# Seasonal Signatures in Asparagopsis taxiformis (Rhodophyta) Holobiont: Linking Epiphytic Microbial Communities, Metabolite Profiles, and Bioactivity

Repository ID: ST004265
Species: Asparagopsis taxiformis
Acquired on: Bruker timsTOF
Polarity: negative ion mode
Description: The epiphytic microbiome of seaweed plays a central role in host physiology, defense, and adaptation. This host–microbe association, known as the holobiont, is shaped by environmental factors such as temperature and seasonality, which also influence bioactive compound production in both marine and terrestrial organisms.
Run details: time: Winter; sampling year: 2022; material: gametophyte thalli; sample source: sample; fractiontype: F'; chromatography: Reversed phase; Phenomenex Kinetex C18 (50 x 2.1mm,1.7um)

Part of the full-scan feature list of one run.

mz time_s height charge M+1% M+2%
821.544 661 2.5e3 1 60 -
443.142 661 2.4e3 - - -
717.573 661 2.4e3 - - -
866.534 661 2.3e3 1 86 -
722.299 661 2.3e3 - - -
696.614 661 2.2e3 - - -
779.571 661 2.2e3 - - -
669.568 661 2.2e3 - - -
773.633 661 2.2e3 - - -
411.170 661 2.2e3 - - -
517.281 661 2.1e3 - - -
514.273 661 2.1e3 - - -
705.420 661 1.8e3 - - -
918.468 661 1.8e3 - - -
826.481 661 1.5e3 - - -
755.528 663 3.5e3 - - -
872.494 663 2.7e3 - - -
682.551 663 2.4e3 - - -
714.340 663 2.2e3 - - -
920.467 663 2.1e3 - - -
733.434 663 2.1e3 - - -
633.288 665 4.8e3 - - -
485.271 665 3.0e3 - - -
735.527 665 3.0e3 - - -
773.456 665 2.8e3 - - -
840.477 665 2.6e3 - - -
677.381 665 2.2e3 - - -
580.304 665 2.2e3 - - -
757.527 665 2.0e3 - - -
675.401 667 4.1e3 - - -
419.152 667 4.0e3 1 37 48
100.934 667 2.5e3 - - -
591.431 667 1.5e3 - - -
737.441 669 3.8e3 - - -
332.728 669 3.1e3 - - -
692.265 669 2.8e3 - - -
127.001 669 2.6e3 - - -
614.359 669 2.3e3 - - -
791.541 669 2.1e3 - - -
564.345 670 5.8e3 - - -
